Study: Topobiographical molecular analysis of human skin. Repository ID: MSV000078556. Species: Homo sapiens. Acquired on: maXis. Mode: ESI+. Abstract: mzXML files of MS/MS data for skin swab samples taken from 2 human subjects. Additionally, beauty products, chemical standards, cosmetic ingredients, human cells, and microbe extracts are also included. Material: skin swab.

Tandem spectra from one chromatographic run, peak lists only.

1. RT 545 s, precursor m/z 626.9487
173.152; 999
231.194; 749
289.234; 455
423.353; 398
117.089; 384
115.110; 360
298.738; 346
269.718; 341
233.172; 331
175.131; 327
299.242; 313
174.154; 308
243.173; 298
327.761; 251
214.151; 227
290.235; 227
443.833; 227
272.196; 213

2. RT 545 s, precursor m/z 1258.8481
1255.958; 999
1254.951; 985
1253.942; 607
173.149; 237
617.438; 229
1256.865; 222
405.223; 215
431.883; 215
645.982; 185
227.089; 178
345.203; 170
423.111; 170
1253.307; 163
133.089; 155
397.129; 155
474.834; 155
797.831; 155
1206.047; 155

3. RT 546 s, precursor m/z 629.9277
627.474; 999
626.974; 809
173.152; 773
627.972; 558
117.088; 437
269.717; 409
115.109; 376
298.735; 344
347.275; 283
231.193; 275
214.149; 251
175.128; 226
330.238; 218
272.193; 214
301.214; 206
174.156; 182
233.175; 182
234.177; 174

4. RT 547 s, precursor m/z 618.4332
173.152; 999
616.476; 657
233.175; 580
333.163; 571
349.253; 561
269.243; 523
365.135; 485
129.049; 400
337.100; 390
377.206; 352
600.463; 352
615.526; 352
407.299; 342
183.102; 314
616.552; 314
523.398; 304
615.927; 304
378.219; 276

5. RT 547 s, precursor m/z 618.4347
173.151; 999
616.470; 744
111.041; 627
327.249; 548
495.277; 450
117.089; 431
129.054; 372
455.303; 353
233.172; 343
407.290; 343
561.443; 323
541.393; 313
615.935; 313
175.133; 304
231.189; 304
297.278; 304
157.118; 284
290.238; 284

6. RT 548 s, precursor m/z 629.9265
626.972; 999
627.473; 979
173.151; 849
627.976; 558
269.717; 500
233.172; 439
231.192; 387
115.109; 323
301.214; 311
214.149; 291
347.280; 231
298.736; 225
272.197; 216
117.090; 204
185.131; 187
299.239; 167
175.130; 165
327.758; 165

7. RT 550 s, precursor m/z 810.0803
365.133; 999
337.099; 191
807.445; 162
366.134; 132
807.558; 132
339.120; 121
367.142; 121
808.530; 114
231.190; 95
267.157; 95
521.312; 95
640.446; 95
159.133; 92
169.085; 92
338.274; 92
430.269; 92
570.973; 92
117.092; 88

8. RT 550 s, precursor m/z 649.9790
337.104; 999
648.427; 163
338.106; 158
255.229; 132
365.129; 115
647.478; 112
607.460; 101
269.247; 90
646.584; 79
284.262; 66
283.273; 62
645.941; 62
173.145; 53
647.584; 53
249.153; 51
641.578; 51
295.209; 49
184.129; 48

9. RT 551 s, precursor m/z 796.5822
227.199; 999
365.141; 174
228.203; 161
255.227; 125
227.235; 117
501.268; 96
256.143; 86
337.094; 86
792.691; 78
267.128; 75
173.132; 70
159.138; 68
560.399; 68
779.577; 68
99.081; 65
163.075; 65
209.077; 65
231.190; 65

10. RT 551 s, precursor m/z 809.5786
365.135; 999
366.136; 302
807.610; 163
806.596; 110
283.262; 104
806.649; 92
234.168; 86
173.151; 80
105.034; 77
233.171; 77
309.213; 74
407.328; 74
563.401; 74
640.948; 74
397.299; 71
725.918; 71
267.112; 68
366.248; 68

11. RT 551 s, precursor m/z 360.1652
163.073; 999
105.033; 229
164.074; 116

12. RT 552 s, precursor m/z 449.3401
149.021; 999
365.136; 999
366.126; 688
167.031; 540
433.197; 526
154.960; 391
132.982; 364
239.152; 337
368.332; 337
429.223; 324
307.181; 310
365.195; 310
138.132; 297
260.246; 270
311.276; 270
325.013; 270
393.256; 270
137.094; 256

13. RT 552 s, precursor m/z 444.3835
309.276; 999
310.279; 207
427.378; 137
149.024; 72
247.254; 65
442.319; 63
220.088; 55
265.273; 51
159.086; 48
285.837; 48
311.286; 46
289.239; 42
163.130; 40
267.262; 40
399.236; 40

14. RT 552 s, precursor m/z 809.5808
365.134; 999
366.139; 297
115.112; 88
465.372; 85
283.262; 69
173.149; 65
117.089; 63
381.108; 61
367.142; 60
807.295; 58
467.358; 51
255.233; 48
807.632; 48
762.519; 46
163.074; 45
465.325; 45
590.453; 43
221.192; 41

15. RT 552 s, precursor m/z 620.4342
117.088; 999
173.153; 826
337.104; 573
115.110; 559
365.139; 493
617.437; 479
269.718; 413
560.104; 400
617.465; 400
109.099; 386
175.127; 386
327.754; 386
322.256; 373
227.203; 360
111.116; 346
233.181; 346
311.185; 346
155.141; 333

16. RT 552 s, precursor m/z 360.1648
163.073; 999
105.032; 202
164.077; 150
106.037; 43

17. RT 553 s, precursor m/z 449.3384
365.135; 999
366.139; 838
149.026; 709
195.119; 580
398.398; 564
232.099; 403
124.998; 371
163.075; 371
244.851; 371
279.197; 371
307.099; 371
231.055; 338
309.287; 338
141.165; 322
175.010; 322
226.948; 322
367.310; 322
139.117; 306

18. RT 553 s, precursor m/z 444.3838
309.276; 999
310.277; 356
427.377; 210
163.130; 186
441.340; 105
148.069; 91
312.161; 85
157.076; 81
307.184; 81
141.109; 78
145.125; 78
280.351; 78
393.264; 78
107.968; 75
166.118; 75
241.052; 75
356.899; 68
442.330; 68

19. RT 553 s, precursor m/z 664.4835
365.137; 999
115.110; 558
656.495; 490
366.138; 451
173.153; 402
337.095; 372
661.452; 304
662.202; 304
472.857; 274
660.587; 274
241.163; 255
581.334; 255
115.078; 245
255.228; 245
325.197; 245
640.431; 245
199.165; 235
298.735; 235

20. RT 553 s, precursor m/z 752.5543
227.198; 999
228.199; 142
365.134; 137
749.659; 113
337.099; 102
134.998; 94
738.538; 78
241.203; 75
366.139; 72
199.170; 67
227.122; 67
271.085; 67
156.956; 64
283.265; 64
363.258; 64
243.103; 62
255.240; 62
267.158; 62

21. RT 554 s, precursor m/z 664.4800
365.133; 999
173.152; 530
366.136; 518
656.499; 493
662.586; 475
655.997; 439
117.090; 390
661.560; 366
359.280; 238
658.476; 231
662.493; 231
337.099; 225
271.190; 219
356.780; 213
495.262; 213
661.502; 213
656.997; 207
349.222; 195

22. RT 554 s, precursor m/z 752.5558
227.198; 999
337.104; 184
270.245; 133
411.354; 133
365.131; 126
283.261; 112
749.679; 112
298.739; 109
749.622; 109
750.637; 109
577.438; 92
149.054; 82
155.054; 82
750.573; 82
190.156; 78
255.228; 78
269.728; 78
293.167; 78

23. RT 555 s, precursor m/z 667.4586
665.010; 999
664.510; 948
665.512; 447
656.500; 179
173.152; 163
656.000; 117
115.110; 112
365.134; 110
233.173; 104
117.090; 99
656.995; 82
175.131; 65
657.505; 64
366.138; 55
232.194; 52
157.126; 50
325.200; 41

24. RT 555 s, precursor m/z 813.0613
365.134; 999
810.114; 513
366.137; 358
810.616; 322
809.615; 300
811.125; 154
173.151; 146
117.089; 73
215.152; 67
327.247; 66
231.192; 62
367.143; 61
233.169; 57
337.106; 56
115.108; 54
243.090; 51
669.982; 50
284.258; 44

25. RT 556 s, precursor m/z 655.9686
411.359; 999
173.152; 953
233.169; 945
338.102; 609
231.194; 599
115.108; 454
301.222; 454
174.152; 445
283.263; 445
412.366; 436
269.718; 409
423.832; 390
347.278; 381
413.369; 372
653.533; 363
291.216; 354
298.708; 327
361.233; 327

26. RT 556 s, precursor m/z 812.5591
365.135; 999
809.615; 679
810.114; 498
810.616; 332
366.137; 298
173.150; 116
117.091; 73
115.110; 67
337.103; 66
231.192; 51
233.172; 49
367.145; 43
175.129; 42
174.155; 41
810.762; 40

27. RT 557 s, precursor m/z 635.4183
633.462; 999
214.157; 928
175.132; 821
283.262; 821
365.140; 696
173.153; 678
233.173; 678
243.187; 571
405.317; 571
298.739; 535
231.198; 500
269.716; 500
325.194; 482
272.192; 464
291.156; 464
318.903; 464
628.488; 464
301.222; 446

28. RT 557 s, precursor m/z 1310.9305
115.109; 999
173.152; 488
175.136; 444
325.261; 433
289.228; 355
645.460; 333
616.499; 278
280.148; 266
317.094; 266
669.971; 255
118.095; 244
231.191; 244
1308.998; 244
195.106; 233
522.422; 233
621.465; 233
746.504; 233
780.447; 233

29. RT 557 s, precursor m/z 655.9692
231.194; 999
173.153; 802
269.720; 748
289.234; 684
411.361; 645
117.089; 621
233.175; 621
299.236; 574
115.111; 551
327.755; 511
401.220; 511
653.511; 511
214.153; 386
278.718; 370
337.102; 354
405.324; 346
133.085; 338
357.277; 330

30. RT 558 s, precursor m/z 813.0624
365.134; 999
810.118; 722
809.614; 714
810.618; 403
366.138; 315
811.121; 232
337.102; 123
231.195; 101
173.153; 98
115.110; 85
499.334; 77
117.088; 68
801.097; 62
233.168; 55
249.205; 52
500.340; 51
669.471; 51
809.235; 50

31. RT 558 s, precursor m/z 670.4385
667.488; 999
666.988; 884
667.991; 604
668.489; 174
173.151; 126
658.979; 93
115.110; 62
659.470; 60
658.471; 54
231.191; 43
272.193; 41

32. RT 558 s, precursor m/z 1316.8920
1312.996; 999
1311.992; 973
1313.997; 891
117.087; 333
233.205; 279
365.131; 279
1314.987; 279
391.205; 234
361.285; 216
839.734; 216
173.150; 207
174.151; 207
647.451; 207
744.008; 207
777.572; 207
177.100; 198
281.094; 198
308.721; 198

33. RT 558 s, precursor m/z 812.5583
809.614; 999
810.116; 911
365.134; 753
810.618; 404
173.152; 181
366.137; 130
337.102; 105
115.111; 101
499.338; 96
117.089; 82
175.133; 73
338.104; 64
233.171; 57
801.591; 56
500.341; 52

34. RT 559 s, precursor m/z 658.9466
173.152; 999
656.497; 916
655.995; 893
231.192; 585
115.110; 569
269.718; 472
117.091; 312
656.995; 292
327.764; 289
233.173; 267
289.237; 254
298.736; 244
401.231; 193
234.177; 190
356.774; 183
175.130; 173
365.136; 170
301.216; 164

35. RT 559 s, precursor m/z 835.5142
365.133; 999
832.592; 855
163.072; 433
491.413; 421
747.586; 421
510.299; 409
833.613; 361
95.084; 337
833.730; 337
137.136; 325
304.224; 313
431.805; 313
670.584; 313
831.619; 313
193.103; 301
509.412; 301
663.380; 301
157.118; 289

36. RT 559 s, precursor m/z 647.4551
337.102; 999
645.463; 346
173.152; 320
255.228; 270
231.191; 237
644.577; 208
262.190; 200
465.346; 183
366.133; 175
253.210; 142
365.134; 129
587.520; 121
291.221; 117
308.271; 108
644.387; 108
436.038; 104
231.158; 100
645.581; 100

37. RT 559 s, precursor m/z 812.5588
810.114; 999
809.613; 856
810.617; 715
365.134; 572
173.153; 141
366.137; 132
499.338; 121
337.101; 93
115.110; 71
231.195; 65
500.341; 64
801.105; 46

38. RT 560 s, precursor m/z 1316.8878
1312.990; 999
1314.000; 453
1311.988; 370
1314.982; 306
173.149; 130
118.094; 113
139.110; 109
117.096; 105
231.192; 105
115.112; 101
587.456; 101
500.346; 97
543.269; 97
1152.375; 97
233.172; 92
691.549; 92
261.147; 88
836.165; 88

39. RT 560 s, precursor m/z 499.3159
175.013; 999
177.091; 571
315.165; 509
496.393; 489
125.058; 469
496.317; 469
414.239; 448
484.394; 448
163.070; 428
192.946; 428
194.033; 428
323.338; 428
105.032; 408
164.072; 408
193.051; 408
193.156; 408
218.207; 408
247.177; 387

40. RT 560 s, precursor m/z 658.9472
655.993; 999
173.151; 882
656.499; 699
656.996; 385
269.719; 380
231.191; 323
115.110; 296
233.174; 291
117.088; 259
174.157; 251
301.214; 209
232.198; 189
347.276; 189
289.235; 179
243.173; 154
298.739; 154
356.775; 154
359.765; 127

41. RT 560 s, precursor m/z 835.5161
669.471; 999
709.419; 978
105.031; 937
833.566; 812
833.678; 791
581.356; 687
309.276; 625
337.101; 625
495.279; 625
365.137; 604
646.533; 583
473.345; 562
499.341; 541
323.102; 520
832.579; 520
832.694; 520
149.048; 500
163.073; 500

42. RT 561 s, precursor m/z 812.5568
810.115; 999
809.612; 839
810.615; 400
365.134; 231
499.338; 122
173.150; 98
115.110; 67
366.135; 53
231.193; 52
117.087; 49
337.100; 41

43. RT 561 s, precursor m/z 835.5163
709.404; 999
337.103; 718
832.601; 718
710.411; 543
341.261; 526
191.119; 508
309.279; 491
153.092; 473
509.305; 473
833.611; 473
461.293; 456
495.297; 456
341.893; 438
164.076; 421
261.110; 421
274.911; 421
757.182; 421
109.097; 403

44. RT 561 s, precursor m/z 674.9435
365.134; 999
337.102; 355
255.229; 305
670.968; 191
671.505; 118
283.255; 112
671.467; 110
666.461; 104
163.072; 89
672.508; 87
671.975; 79
241.216; 77
173.154; 69
672.591; 69
111.116; 60
299.261; 56
519.335; 56
672.855; 56

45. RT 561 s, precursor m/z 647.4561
337.103; 999
231.192; 228
175.132; 203
281.244; 184
365.133; 178
173.152; 164
644.578; 161
255.229; 153
645.490; 150
645.598; 145
117.090; 139
627.589; 103
254.219; 95
297.275; 95
644.440; 95
338.103; 92
644.489; 92
253.216; 89

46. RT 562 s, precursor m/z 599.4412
411.359; 999
412.363; 480
295.188; 171
365.132; 151
296.186; 101
267.229; 69
599.445; 68
413.359; 63
317.172; 60
195.101; 56
107.047; 55
259.169; 51
145.096; 46
163.072; 46
261.104; 42
111.080; 40

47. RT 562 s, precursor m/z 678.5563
365.133; 999
337.103; 508
255.228; 220
366.136; 212
338.104; 84
227.198; 81
283.262; 75
256.232; 74
367.138; 74
173.150; 73
115.110; 54
674.967; 53
495.258; 51
233.070; 50
676.535; 46
675.976; 40

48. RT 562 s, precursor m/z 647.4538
337.103; 999
645.480; 160
645.440; 151
644.576; 131
174.152; 128
644.446; 125
232.201; 116
411.338; 113
255.230; 110
173.149; 105
412.361; 105
157.125; 102
233.171; 99
333.161; 90
365.128; 90
282.268; 78
291.213; 78
311.223; 78

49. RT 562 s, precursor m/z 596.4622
411.357; 999
295.187; 304
412.366; 220
195.099; 155
593.502; 123
95.085; 90
594.508; 82
296.192; 78
277.175; 71
167.101; 67
394.415; 58
125.090; 50
293.170; 50
143.087; 49
365.125; 49
163.075; 47
172.126; 47
189.126; 47

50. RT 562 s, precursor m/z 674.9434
365.133; 999
337.101; 532
255.231; 426
283.262; 209
671.462; 124
670.960; 108
366.135; 83
199.163; 73
284.269; 69
295.254; 65
280.224; 63
243.093; 57
133.091; 55
309.213; 55
127.074; 53
146.108; 53
591.278; 53
281.246; 49

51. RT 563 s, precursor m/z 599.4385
411.360; 999
412.363; 419
365.135; 238
261.105; 71
91.054; 58
123.116; 58
561.487; 58
311.250; 56
325.307; 56
597.498; 56
596.467; 54
233.171; 52
95.083; 50
111.078; 50
138.094; 50
255.220; 50
267.226; 50
281.240; 50

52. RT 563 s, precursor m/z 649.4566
337.103; 999
338.108; 295
255.229; 166
646.526; 164
173.152; 159
646.432; 140
231.192; 129
647.490; 125
647.536; 105
365.133; 103
339.112; 90
117.091; 75
256.237; 75
261.106; 75
309.279; 62
291.212; 56
367.260; 56
411.372; 56

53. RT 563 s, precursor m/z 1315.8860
1311.986; 999
1312.982; 786
1313.993; 601
1310.994; 407
117.087; 175
309.272; 147
107.966; 123
116.111; 114
173.150; 114
670.464; 114
179.179; 104
449.393; 104
498.321; 104
561.402; 104
575.427; 104
777.581; 104
1182.643; 104
165.086; 99

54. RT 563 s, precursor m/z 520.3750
163.074; 999
323.298; 896
324.297; 779
193.119; 617
477.298; 558
270.861; 529
221.143; 441
295.684; 411
180.160; 367
106.032; 353
107.964; 353
230.203; 353
123.076; 338
179.068; 338
281.136; 338
383.729; 309
105.030; 294
141.167; 294

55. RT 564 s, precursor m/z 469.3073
175.012; 999
259.117; 391
133.983; 376
240.151; 348
205.120; 333
106.067; 318
133.085; 318
141.117; 318
163.906; 318
207.098; 318
268.156; 318
151.113; 304
192.940; 304
329.170; 304
195.136; 290
316.298; 290
294.882; 275
330.165; 275

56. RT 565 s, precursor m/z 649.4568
337.101; 999
338.101; 273
647.486; 185
255.228; 158
647.450; 153
261.106; 147
646.573; 121
115.111; 107
469.322; 102
173.151; 99
313.277; 94
365.134; 91
647.417; 88
116.115; 75
646.435; 75
262.186; 72
336.751; 72
381.330; 72

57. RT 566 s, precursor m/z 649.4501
337.102; 999
338.108; 107
255.230; 106
561.444; 88
366.140; 82
647.477; 82
646.994; 52
379.245; 49
309.273; 45
645.466; 45
647.553; 41

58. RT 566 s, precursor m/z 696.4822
694.029; 999
693.532; 784
694.534; 280
173.150; 143
117.088; 96
365.125; 94
255.229; 90
359.222; 85
338.101; 78
485.384; 76
686.035; 76
355.272; 74
685.013; 72
692.562; 72
211.161; 67
371.236; 67
685.515; 67
688.004; 67

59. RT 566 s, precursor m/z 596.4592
295.186; 999
183.101; 497
277.177; 489
296.191; 268
195.097; 217
594.496; 209
593.525; 180
283.263; 163
407.367; 142
278.181; 134
111.078; 121
102.062; 117
153.090; 117
193.020; 113
225.119; 113
281.030; 105
284.276; 105
293.168; 100

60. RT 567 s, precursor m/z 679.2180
365.134; 999
337.103; 565
366.137; 266
338.109; 123
367.141; 66
173.152; 50

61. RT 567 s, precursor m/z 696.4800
693.530; 999
694.031; 811
694.531; 433
173.152; 141
117.088; 104
685.518; 94
231.195; 78
685.014; 69
693.608; 64
175.130; 63
686.021; 56
115.109; 53
693.425; 49
255.230; 48
298.732; 47
694.851; 47
687.485; 46
261.104; 43

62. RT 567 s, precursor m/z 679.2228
365.134; 999
337.102; 621
366.137; 265
338.104; 132
677.532; 51
239.162; 44
367.140; 41

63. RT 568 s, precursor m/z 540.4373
211.132; 999
504.474; 166
522.484; 166
538.430; 138
527.384; 126
313.279; 118
219.204; 110
124.080; 102
225.107; 102
521.499; 102
201.111; 97
170.188; 93
495.364; 93
505.425; 93
151.106; 89
255.253; 89
279.270; 89
282.292; 89

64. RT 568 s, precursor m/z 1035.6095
549.332; 999
764.466; 911
763.462; 852
112.048; 823
381.101; 823
1031.699; 823
138.901; 764
603.464; 764
195.100; 735
309.269; 735
353.964; 735
453.212; 705
367.390; 676
195.073; 647
311.227; 647
360.216; 647
416.252; 647
633.436; 647

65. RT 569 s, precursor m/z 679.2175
365.133; 999
337.102; 497
366.137; 320
338.104; 197
676.512; 49

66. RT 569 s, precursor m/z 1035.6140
1031.701; 999
1032.726; 803
695.411; 607
763.457; 607
107.972; 588
709.416; 588
1018.748; 529
764.526; 509
177.128; 490
909.519; 490
1033.735; 490
299.247; 470
365.130; 470
433.285; 470
315.280; 451
341.261; 451
399.212; 451
574.546; 451

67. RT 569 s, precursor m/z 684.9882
173.153; 999
269.717; 760
231.197; 658
327.757; 658
337.105; 546
270.215; 435
415.328; 435
366.141; 401
117.088; 376
233.171; 359
174.154; 350
365.131; 350
682.846; 324
289.232; 307
385.230; 307
291.215; 299
367.138; 282
681.498; 282

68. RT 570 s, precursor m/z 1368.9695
115.109; 999
1366.874; 950
341.016; 658
355.072; 585
378.335; 585
627.441; 585
173.150; 561
357.057; 561
803.525; 561
975.862; 561
157.118; 536
250.905; 536
326.966; 536
635.419; 536
641.382; 536
231.186; 512
407.232; 512
717.448; 512

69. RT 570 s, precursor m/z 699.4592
696.509; 999
696.008; 696
697.010; 658
697.511; 239
173.151; 69
687.498; 48
214.154; 47

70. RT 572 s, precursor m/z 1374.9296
1371.033; 999
1370.039; 451
281.247; 361
1372.041; 309
309.283; 264
1373.026; 187
310.279; 174
117.090; 161
672.458; 161
115.108; 155
1372.728; 155
173.155; 148
813.139; 148
141.063; 142
268.120; 142
421.861; 142
174.160; 135
481.778; 135

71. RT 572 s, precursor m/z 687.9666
685.014; 999
173.152; 732
685.518; 647
686.015; 368
231.192; 263
233.171; 256
269.715; 253
298.740; 197
175.130; 185
347.278; 176
289.236; 152
272.193; 148
330.241; 141
309.277; 134
117.089; 124
356.781; 124
328.255; 117
685.394; 113

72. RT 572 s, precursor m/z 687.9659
685.013; 999
685.517; 920
173.151; 759
117.087; 392
231.191; 390
115.110; 335
686.018; 321
175.131; 309
298.737; 247
269.717; 202
174.154; 171
270.717; 171
233.171; 166
327.757; 155
255.226; 136
289.235; 131
232.198; 128
307.244; 128

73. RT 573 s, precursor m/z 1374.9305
1371.033; 999
1370.028; 690
1372.032; 438
115.111; 303
1373.025; 296
309.283; 271
310.282; 238
519.421; 232
571.429; 180
1369.020; 174
359.037; 168
267.150; 161
698.965; 161
116.076; 155
117.087; 155
281.253; 155
521.226; 155
161.133; 148

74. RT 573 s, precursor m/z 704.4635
365.133; 999
366.136; 140
163.073; 49
283.261; 41
